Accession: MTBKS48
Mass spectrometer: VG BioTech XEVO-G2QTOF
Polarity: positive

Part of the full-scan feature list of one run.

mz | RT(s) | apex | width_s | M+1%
338.343 | 677 | 4.7e2 | 1 | -
282.285 | 677 | 3.9e2 | 1 | -
662.412 | 677 | 6.4e2 | 0 | -
362.242 | 677 | 4.2e2 | 3 | -
669.293 | 677 | 6.7e2 | 1 | -
693.468 | 677 | 3.6e2 | 1 | -
649.428 | 677 | 7.3e2 | 1 | -
451.282 | 677 | 6.6e2 | 1 | -
605.394 | 677 | 4.5e2 | 1 | -
547.355 | 678 | 4.0e2 | 1 | -
689.399 | 678 | 3.7e2 | 1 | -
401.188 | 678 | 3.4e2 | 0 | -
299.198 | 678 | 8.3e2 | 1 | -
616.404 | 678 | 7.2e2 | 2 | -
467.280 | 678 | 6.3e2 | 3 | -
435.284 | 678 | 4.9e2 | 1 | -
510.434 | 678 | 3.8e2 | 1 | -
188.958 | 678 | 8.0e2 | 1 | -
282.280 | 678 | 4.2e2 | 1 | -
341.211 | 678 | 4.1e2 | 1 | -
617.429 | 678 | 4.5e2 | 1 | -
637.271 | 678 | 3.7e2 | 2 | -
605.407 | 678 | 9.5e2 | 1 | -
315.197 | 678 | 5.4e2 | 2 | -
663.417 | 678 | 5.0e2 | 1 | -
382.240 | 678 | 4.2e2 | 1 | -
628.495 | 678 | 3.8e2 | 1 | -
171.148 | 678 | 4.0e2 | 1 | -
459.305 | 678 | 3.7e2 | 3 | -
621.276 | 678 | 3.6e2 | 1 | -
436.293 | 678 | 3.5e2 | 1 | -
689.409 | 679 | 4.8e2 | 1 | 54
451.283 | 679 | 8.6e2 | 2 | -
163.112 | 679 | 8.4e2 | 2 | -
407.257 | 679 | 7.8e2 | 2 | -
400.199 | 679 | 6.2e2 | 1 | -
382.246 | 679 | 5.8e2 | 1 | -
616.414 | 679 | 5.6e2 | 1 | -
584.466 | 679 | 4.1e2 | 1 | -
517.348 | 679 | 9.8e2 | 1 | -
584.472 | 679 | 5.2e2 | 2 | -
435.288 | 679 | 4.8e2 | 1 | -
299.709 | 679 | 3.5e2 | 1 | -
407.304 | 679 | 6.5e2 | 1 | -
568.475 | 679 | 6.0e2 | 1 | 31
503.334 | 679 | 4.9e2 | 1 | -
605.393 | 679 | 4.5e2 | 1 | 20
496.420 | 679 | 8.5e2 | 2 | -
259.173 | 679 | 7.0e2 | 1 | -
289.181 | 679 | 4.2e2 | 2 | -
540.451 | 679 | 5.1e2 | 2 | -
479.396 | 679 | 4.7e2 | 1 | -
102.127 | 679 | 4.0e2 | 0 | -
473.334 | 680 | 9.9e2 | 1 | -
435.371 | 680 | 6.9e2 | 1 | -
540.442 | 680 | 4.7e2 | 2 | -
185.095 | 680 | 3.5e2 | 2 | -
452.397 | 680 | 6.1e2 | 2 | -
457.345 | 680 | 4.6e2 | 1 | 32
481.422 | 680 | 5.1e2 | 2 | -
561.385 | 680 | 7.0e2 | 1 | -
621.274 | 680 | 4.1e2 | 1 | -
435.366 | 680 | 8.9e2 | 2 | -
422.298 | 680 | 4.3e2 | 1 | -
347.326 | 680 | 3.8e2 | 0 | -
481.438 | 680 | 4.9e2 | 1 | -
392.373 | 680 | 9.3e2 | 2 | -
437.395 | 680 | 7.0e2 | 1 | -
591.390 | 680 | 4.1e2 | 5 | -
481.430 | 681 | 5.7e2 | 1 | -
662.411 | 681 | 3.5e2 | 1 | -
466.403 | 681 | 3.7e2 | 1 | 35
347.311 | 681 | 4.9e2 | 1 | -
85.077 | 681 | 4.5e2 | 4 | -
510.354 | 681 | 3.9e2 | 1 | -
259.171 | 681 | 6.8e2 | 4 | -
480.434 | 681 | 6.2e2 | 1 | -
547.366 | 681 | 3.6e2 | 3 | -
339.350 | 681 | 4.9e2 | 2 | -
422.304 | 681 | 5.2e2 | 2 | -
407.300 | 682 | 7.2e2 | 1 | -
279.092 | 682 | 9.9e2 | 1 | -
101.071 | 683 | 4.4e2 | 1 | -
181.126 | 683 | 4.0e2 | 1 | -
622.282 | 683 | 4.4e2 | 1 | -
406.309 | 683 | 7.5e2 | 1 | -
662.401 | 683 | 4.6e2 | 1 | -
338.346 | 683 | 7.4e2 | 2 | -
451.278 | 683 | 5.3e2 | 1 | -
621.272 | 683 | 3.6e2 | 0 | -
163.113 | 684 | 4.0e2 | 1 | -
689.426 | 684 | 3.7e2 | 1 | -
663.417 | 684 | 3.4e2 | 1 | -
407.253 | 684 | 6.6e2 | 2 | 36
435.280 | 684 | 4.8e2 | 1 | -
467.285 | 684 | 4.1e2 | 2 | 33
299.200 | 684 | 8.6e2 | 2 | -
407.259 | 684 | 7.8e2 | 2 | -
617.415 | 684 | 4.6e2 | 2 | 31
451.283 | 684 | 8.0e2 | 2 | -
163.110 | 684 | 4.3e2 | 1 | -
407.299 | 684 | 8.7e2 | 5 | -
467.275 | 684 | 4.2e2 | 1 | -
689.408 | 684 | 4.2e2 | 1 | 56
315.195 | 684 | 6.9e2 | 2 | -
341.208 | 684 | 4.4e2 | 2 | -
515.330 | 685 | 5.4e2 | 3 | -
299.196 | 685 | 4.6e2 | 1 | -
559.369 | 685 | 4.1e2 | 1 | -
601.433 | 685 | 4.1e2 | 1 | -
259.163 | 685 | 3.7e2 | 1 | -
622.269 | 685 | 3.6e2 | 1 | -
661.427 | 685 | 6.3e2 | 1 | -
299.204 | 685 | 8.3e2 | 0 | -
616.398 | 685 | 6.8e2 | 1 | -
163.114 | 685 | 3.7e2 | 2 | -
522.437 | 685 | 8.6e2 | 2 | -
472.314 | 685 | 3.7e2 | 2 | -
382.244 | 685 | 3.5e2 | 2 | -
479.404 | 685 | 3.4e2 | 2 | -
433.349 | 685 | 3.9e2 | 2 | -
471.302 | 685 | 6.4e2 | 3 | -
434.381 | 685 | 5.9e2 | 2 | 18
455.331 | 685 | 3.6e2 | 2 | -
548.444 | 687 | 4.6e2 | 2 | -
504.425 | 687 | 9.2e2 | 2 | -
171.148 | 687 | 5.7e2 | 2 | -
615.418 | 687 | 4.2e2 | 1 | -
615.394 | 687 | 3.9e2 | 2 | -
259.170 | 687 | 6.2e2 | 2 | -
583.410 | 687 | 6.2e2 | 1 | -
381.247 | 687 | 5.4e2 | 1 | -
101.071 | 687 | 3.7e2 | 2 | -
259.174 | 688 | 6.1e2 | 0 | 22
190.958 | 688 | 9.1e2 | 4 | 7
615.402 | 688 | 5.4e2 | 1 | -
613.423 | 688 | 4.0e2 | 1 | 60
621.268 | 688 | 3.8e2 | 1 | -
648.265 | 688 | 3.8e2 | 1 | -
640.276 | 688 | 4.8e2 | 1 | -
338.338 | 688 | 4.6e2 | 0 | 33
638.279 | 689 | 8.3e2 | 1 | -
479.281 | 689 | 4.6e2 | 3 | -
661.411 | 689 | 4.9e2 | 1 | -
149.935 | 689 | 4.6e2 | 1 | -
1253.548 | 689 | 1.0e3 | 1 | 52
637.273 | 689 | 5.2e2 | 1 | -
611.299 | 689 | 4.4e2 | 1 | -
701.281 | 689 | 3.4e2 | 2 | -
1252.505 | 689 | 8.1e2 | 2 | -
600.413 | 689 | 7.8e2 | 1 | -
673.281 | 689 | 4.5e2 | 1 | -
1261.573 | 689 | 4.4e2 | 1 | 72
637.253 | 689 | 4.4e2 | 1 | -
599.402 | 689 | 1.0e3 | 2 | -
673.294 | 689 | 4.7e2 | 2 | -
1229.561 | 689 | 4.5e2 | 1 | -
661.402 | 689 | 4.1e2 | 1 | -
237.125 | 690 | 4.4e2 | 2 | -
621.275 | 690 | 7.2e2 | 1 | -
624.273 | 690 | 3.4e2 | 1 | -
274.142 | 690 | 5.1e2 | 1 | -
656.300 | 690 | 4.4e2 | 1 | -
641.297 | 690 | 4.3e2 | 1 | -
338.344 | 690 | 4.3e2 | 1 | -
694.289 | 690 | 4.2e2 | 2 | -
654.270 | 690 | 4.0e2 | 2 | -
671.284 | 690 | 6.8e2 | 1 | -
399.187 | 690 | 5.9e2 | 1 | -
1254.534 | 690 | 4.2e2 | 1 | -
637.264 | 690 | 5.2e2 | 1 | -
400.197 | 690 | 3.4e2 | 1 | -
624.292 | 690 | 5.8e2 | 1 | -
638.261 | 690 | 5.9e2 | 1 | -
285.304 | 691 | 4.3e2 | 1 | -
610.312 | 691 | 8.1e2 | 1 | -
259.170 | 691 | 7.0e2 | 2 | -
407.301 | 691 | 4.2e2 | 1 | -
280.095 | 691 | 4.1e2 | 1 | -
600.405 | 691 | 3.5e2 | 2 | -
399.211 | 691 | 3.5e2 | 1 | -
647.252 | 691 | 7.5e2 | 1 | 35
361.235 | 691 | 8.5e2 | 1 | -
610.286 | 691 | 4.2e2 | 1 | -
279.092 | 691 | 9.9e2 | 1 | -
400.195 | 691 | 4.3e2 | 2 | -
651.274 | 691 | 3.8e2 | 0 | -
293.285 | 692 | 6.4e2 | 2 | -
450.411 | 692 | 4.7e2 | 2 | -
338.342 | 692 | 5.3e2 | 1 | -
450.419 | 692 | 4.4e2 | 1 | 34
285.302 | 692 | 4.0e2 | 1 | -
361.237 | 692 | 9.4e2 | 1 | -
171.150 | 693 | 3.4e2 | 1 | -
400.201 | 693 | 5.3e2 | 1 | -
407.309 | 693 | 4.3e2 | 1 | -
149.930 | 693 | 7.3e2 | 1 | -
407.300 | 694 | 6.8e2 | 1 | -
85.076 | 694 | 4.1e2 | 1 | -
645.257 | 694 | 4.9e2 | 1 | -
259.165 | 694 | 4.8e2 | 1 | -
102.128 | 694 | 5.9e2 | 3 | -
188.962 | 695 | 7.3e2 | 1 | -
185.098 | 695 | 4.6e2 | 1 | -
146.981 | 695 | 3.9e2 | 4 | -
361.241 | 695 | 8.5e2 | 1 | -
362.241 | 695 | 3.8e2 | 2 | -
625.437 | 695 | 5.1e2 | 1 | -
259.170 | 695 | 7.7e2 | 2 | -
632.546 | 695 | 6.5e2 | 2 | -
361.235 | 695 | 1.0e3 | 1 | -
625.449 | 696 | 3.6e2 | 1 | -
102.131 | 696 | 4.6e2 | 1 | -
400.196 | 696 | 7.0e2 | 3 | -
609.297 | 696 | 4.2e2 | 1 | -
400.202 | 696 | 5.0e2 | 1 | -
407.296 | 697 | 7.4e2 | 5 | -
146.982 | 698 | 3.9e2 | 2 | -
338.341 | 698 | 3.5e2 | 3 | -
259.169 | 698 | 5.8e2 | 1 | -
279.159 | 698 | 3.7e2 | 2 | -
392.283 | 698 | 4.1e2 | 2 | -
430.237 | 698 | 3.4e2 | 1 | -
149.023 | 698 | 6.7e2 | 2 | -
167.034 | 698 | 5.2e2 | 2 | -
190.958 | 698 | 9.8e2 | 16 | -
102.128 | 698 | 7.2e2 | 1 | -
853.548 | 699 | 3.7e2 | 1 | -
401.199 | 699 | 3.5e2 | 1 | -
941.620 | 699 | 6.1e2 | 1 | 46
149.931 | 699 | 9.8e2 | 15 | -
897.625 | 699 | 3.7e2 | 1 | -
607.275 | 700 | 7.3e2 | 1 | -
853.576 | 700 | 7.3e2 | 1 | -
147.931 | 700 | 8.9e2 | 11 | -
85.077 | 700 | 5.7e2 | 3 | -
832.624 | 700 | 3.5e2 | 1 | -
608.290 | 700 | 6.7e2 | 1 | -
854.560 | 700 | 4.8e2 | 1 | 43
854.590 | 700 | 3.4e2 | 1 | -
407.300 | 700 | 6.8e2 | 3 | -
897.610 | 700 | 6.2e2 | 1 | -
400.190 | 700 | 3.5e2 | 1 | -
606.292 | 701 | 9.2e2 | 1 | -
809.543 | 701 | 1.0e3 | 1 | 46
196.063 | 701 | 3.8e2 | 1 | -
721.502 | 701 | 4.0e2 | 1 | -
809.560 | 701 | 8.1e2 | 0 | -
744.583 | 701 | 5.9e2 | 3 | -
259.170 | 702 | 6.9e2 | 2 | -
721.469 | 702 | 4.3e2 | 1 | -
407.309 | 702 | 5.0e2 | 1 | -
608.288 | 702 | 4.0e2 | 1 | -
767.501 | 702 | 3.8e2 | 1 | -
400.197 | 702 | 4.9e2 | 2 | -
338.337 | 702 | 3.8e2 | 1 | -
677.467 | 702 | 6.0e2 | 2 | -
727.486 | 703 | 3.5e2 | 1 | -
788.620 | 703 | 3.5e2 | 2 | -
399.190 | 703 | 8.6e2 | 1 | -
338.340 | 703 | 4.3e2 | 1 | -
781.384 | 703 | 3.8e2 | 1 | -
658.416 | 703 | 3.5e2 | 2 | -
769.482 | 703 | 6.5e2 | 1 | -
680.349 | 703 | 4.2e2 | 1 | -
568.441 | 703 | 3.7e2 | 1 | -
721.489 | 703 | 7.4e2 | 2 | -
700.555 | 703 | 4.9e2 | 1 | -
848.588 | 703 | 7.0e2 | 1 | -
761.405 | 703 | 3.5e2 | 2 | -
767.520 | 703 | 5.2e2 | 1 | 60
834.592 | 703 | 4.2e2 | 1 | -
656.520 | 703 | 4.1e2 | 1 | -
102.128 | 703 | 7.4e2 | 1 | -
541.391 | 703 | 5.9e2 | 1 | -
741.352 | 703 | 5.8e2 | 1 | -
588.519 | 703 | 5.4e2 | 1 | -
817.554 | 703 | 5.4e2 | 2 | -
399.201 | 703 | 5.3e2 | 1 | -
633.437 | 703 | 4.8e2 | 2 | -
781.373 | 703 | 5.1e2 | 1 | -
686.450 | 704 | 9.3e2 | 1 | 26
720.409 | 704 | 4.8e2 | 2 | -
146.981 | 704 | 3.8e2 | 1 | -
769.485 | 704 | 9.3e2 | 1 | 49
612.502 | 704 | 8.1e2 | 2 | -
821.412 | 704 | 4.5e2 | 1 | 47
589.408 | 704 | 5.4e2 | 1 | 32
605.379 | 704 | 3.4e2 | 0 | -
587.467 | 704 | 8.9e2 | 3 | -
541.389 | 704 | 6.2e2 | 1 | -
335.262 | 704 | 8.4e2 | 2 | -
568.474 | 704 | 5.8e2 | 2 | -
849.600 | 704 | 4.8e2 | 1 | -
788.465 | 704 | 8.9e2 | 2 | -
726.486 | 704 | 7.3e2 | 1 | -
679.361 | 704 | 5.3e2 | 0 | -
698.443 | 704 | 4.8e2 | 1 | -
847.563 | 704 | 4.3e2 | 1 | -
700.558 | 704 | 4.1e2 | 1 | -
790.548 | 704 | 3.8e2 | 2 | -
658.424 | 704 | 3.5e2 | 1 | -
741.345 | 704 | 6.8e2 | 3 | -
588.523 | 704 | 5.4e2 | 1 | 47
800.478 | 704 | 4.1e2 | 1 | -
761.406 | 704 | 3.6e2 | 1 | -
607.285 | 704 | 9.8e2 | 1 | -
567.442 | 704 | 8.7e2 | 2 | 43
680.361 | 704 | 4.4e2 | 2 | -
656.532 | 704 | 3.7e2 | 0 | -
645.402 | 704 | 3.5e2 | 2 | -
461.327 | 704 | 7.9e2 | 2 | -
307.225 | 704 | 6.6e2 | 2 | -
739.475 | 704 | 4.6e2 | 1 | -
658.412 | 704 | 3.9e2 | 1 | -
686.463 | 704 | 3.6e2 | 1 | 71
501.358 | 705 | 1.0e3 | 2 | -
794.568 | 705 | 9.0e2 | 1 | -
739.482 | 705 | 5.6e2 | 2 | -
747.507 | 705 | 5.0e2 | 2 | -
788.454 | 705 | 4.5e2 | 1 | -
770.500 | 705 | 3.7e2 | 1 | -
738.463 | 705 | 5.7e2 | 0 | -
781.376 | 705 | 5.0e2 | 2 | -
588.516 | 705 | 4.4e2 | 1 | -
742.354 | 705 | 3.7e2 | 1 | -
607.304 | 705 | 7.4e2 | 1 | -
633.430 | 705 | 5.3e2 | 2 | -
760.457 | 705 | 4.6e2 | 1 | -
686.447 | 705 | 7.4e2 | 1 | 26
726.474 | 705 | 6.6e2 | 1 | 39
769.477 | 705 | 5.0e2 | 1 | -
720.424 | 705 | 4.4e2 | 1 | -
738.487 | 705 | 6.6e2 | 2 | -
508.459 | 705 | 5.9e2 | 2 | -
720.395 | 705 | 4.3e2 | 1 | -
552.475 | 705 | 3.5e2 | 1 | -
552.490 | 705 | 4.3e2 | 1 | -
588.527 | 705 | 4.0e2 | 1 | -
524.458 | 705 | 4.0e2 | 2 | -
781.393 | 705 | 3.5e2 | 1 | -
679.332 | 706 | 6.5e2 | 1 | -
897.581 | 706 | 3.4e2 | 1 | -
464.432 | 706 | 9.8e2 | 2 | 31
501.364 | 706 | 4.7e2 | 1 | -
658.419 | 706 | 4.1e2 | 1 | -
821.398 | 706 | 3.7e2 | 1 | 70
420.410 | 706 | 3.6e2 | 1 | -
413.301 | 706 | 3.5e2 | 1 | -
464.427 | 706 | 7.0e2 | 1 | -
606.279 | 706 | 4.0e2 | 1 | -
259.173 | 706 | 6.6e2 | 2 | -
400.198 | 707 | 6.2e2 | 1 | 28
608.288 | 707 | 4.0e2 | 1 | -
606.286 | 707 | 5.4e2 | 2 | -
407.304 | 707 | 5.7e2 | 1 | -
407.291 | 708 | 3.9e2 | 1 | -
190.958 | 708 | 8.8e2 | 5 | -
606.282 | 708 | 5.0e2 | 2 | -
338.347 | 708 | 3.5e2 | 1 | -
407.298 | 709 | 8.2e2 | 1 | -
196.066 | 709 | 4.9e2 | 4 | -
506.430 | 709 | 3.5e2 | 1 | -
499.339 | 709 | 4.4e2 | 2 | -
506.449 | 709 | 4.8e2 | 2 | -
419.321 | 709 | 5.1e2 | 1 | -
407.299 | 710 | 7.4e2 | 4 | -
419.313 | 710 | 5.7e2 | 2 | -
85.075 | 710 | 3.6e2 | 1 | -
361.243 | 711 | 8.7e2 | 1 | -
196.061 | 711 | 3.7e2 | 1 | -
190.958 | 711 | 8.7e2 | 3 | -
608.291 | 711 | 3.5e2 | 3 | -
149.932 | 712 | 8.1e2 | 4 | -
607.299 | 712 | 6.2e2 | 2 | -
234.963 | 712 | 4.3e2 | 1 | -
146.980 | 712 | 3.4e2 | 1 | -
419.310 | 712 | 3.5e2 | 1 | -
607.290 | 712 | 5.7e2 | 1 | -
362.245 | 713 | 4.9e2 | 1 | -
101.072 | 713 | 4.0e2 | 1 | -
457.274 | 713 | 3.9e2 | 1 | -
259.170 | 713 | 6.9e2 | 3 | -
196.064 | 713 | 5.7e2 | 1 | -
236.968 | 713 | 3.5e2 | 1 | -
170.098 | 714 | 3.4e2 | 1 | -
419.321 | 714 | 5.6e2 | 2 | -
607.291 | 715 | 6.8e2 | 4 | 24
102.130 | 715 | 5.7e2 | 1 | -
457.273 | 715 | 3.7e2 | 4 | -
85.076 | 715 | 5.0e2 | 2 | -
400.190 | 715 | 4.2e2 | 2 | -
340.352 | 716 | 6.0e2 | 0 | -
419.313 | 716 | 5.3e2 | 1 | -
259.175 | 716 | 5.9e2 | 1 | -
322.320 | 716 | 4.6e2 | 0 | -
228.196 | 716 | 4.4e2 | 1 | -
196.066 | 716 | 6.5e2 | 3 | -
675.680 | 718 | 6.6e2 | 2 | -
676.679 | 718 | 4.8e2 | 2 | -
